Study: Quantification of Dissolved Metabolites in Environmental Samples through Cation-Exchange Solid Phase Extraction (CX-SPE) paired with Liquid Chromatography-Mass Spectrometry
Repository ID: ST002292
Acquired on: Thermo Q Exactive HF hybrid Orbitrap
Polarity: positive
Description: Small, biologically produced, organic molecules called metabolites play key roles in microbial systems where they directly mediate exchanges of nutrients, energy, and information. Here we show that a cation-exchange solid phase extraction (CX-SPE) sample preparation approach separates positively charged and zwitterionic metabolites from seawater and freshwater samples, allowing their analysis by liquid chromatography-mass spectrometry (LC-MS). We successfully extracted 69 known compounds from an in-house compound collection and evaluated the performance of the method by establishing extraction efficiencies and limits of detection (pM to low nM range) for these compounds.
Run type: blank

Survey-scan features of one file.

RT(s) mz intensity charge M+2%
489 475.143 5.5e4 - -
489 659.288 2.0e4 - -
489 313.143 1.9e4 - -
489 512.503 1.4e4 - -
490 317.171 2.5e4 - -
490 237.076 2.4e4 - -
490 361.603 1.5e4 - -
491 163.075 2.3e4 - -
491 136.076 1.8e4 - -
492 410.374 4.1e4 - -
492 275.278 2.6e4 - -
492 315.158 2.6e4 - -
492 252.025 2.5e4 - -
492 121.040 2.0e4 - -
492 331.202 1.9e4 - -
492 164.107 1.7e4 - -
492 498.147 1.6e4 - -
492 140.071 1.5e4 - -
492 540.535 1.5e4 - -
492 89.060 1.4e4 - -
492 614.249 1.4e4 - -
493 112.040 4.5e4 - -
493 105.074 4.3e4 - -
493 315.301 2.5e4 - -
493 429.198 2.1e4 - -
493 146.118 2.1e4 - -
493 372.961 2.1e4 - -
493 102.055 1.8e4 - -
493 400.888 1.8e4 - -
493 84.081 1.7e4 - -
493 469.704 1.6e4 - -
494 251.223 3.0e4 - -
494 179.064 1.5e4 - -
494 156.991 1.4e4 - -
495 439.211 4.2e4 - -
495 212.901 3.7e4 - -
495 189.020 2.3e4 - -
497 123.056 1.2e5 - -
497 245.115 1.1e5 - -
497 239.150 1.1e5 - -
497 120.056 9.5e4 - -
497 244.119 9.4e4 - -
497 252.145 9.2e4 - -
497 245.151 8.4e4 - -
497 215.104 8.0e4 - -
497 244.177 7.3e4 - -
497 130.061 7.3e4 - -
497 279.158 6.8e4 - -
497 157.134 6.8e4 - -
497 318.169 6.6e4 - -
497 116.071 6.3e4 - -
497 84.045 6.1e4 - -
497 302.244 6.1e4 - -
497 68.050 5.6e4 - -
497 173.092 5.5e4 - -
497 272.152 5.5e4 - -
497 226.108 5.4e4 - -
498 273.146 1.2e5 - -
498 141.066 1.1e5 - -
498 69.045 1.0e5 - -
498 244.131 6.0e4 - -
498 524.216 5.3e4 - -
498 227.302 4.4e4 - -
498 297.159 3.5e4 - -
498 379.172 3.4e4 - -
499 136.022 5.5e4 - -
499 299.160 4.1e4 - -
499 215.088 1.9e4 - -
500 123.081 2.5e4 - -
500 525.100 2.2e4 - -
500 178.058 2.2e4 - -
500 195.113 2.1e4 - -
500 411.261 2.0e4 - -
500 142.123 1.8e4 - -
500 185.129 1.6e4 - -
501 549.071 5.4e4 - -
501 335.986 5.1e4 - -
501 124.898 4.1e4 - -
501 212.901 3.5e4 - -
501 211.294 3.3e4 - -
501 302.305 2.3e4 - -
501 526.097 2.0e4 - -
501 136.076 1.9e4 - -
501 315.301 1.8e4 - -
501 261.121 1.5e4 - -
502 140.034 7.4e4 - -
502 337.983 5.0e4 - -
502 547.073 4.0e4 - -
502 496.119 3.1e4 - -
502 602.662 2.6e4 - -
502 453.190 2.3e4 - -
502 315.158 2.2e4 - -
502 152.071 1.8e4 - -
502 67.030 1.8e4 - -
503 497.118 4.1e4 - -
503 126.896 3.6e4 - -
503 579.278 3.1e4 - -
503 341.104 2.3e4 - -
503 97.065 1.9e4 - -
503 313.144 1.8e4 - -
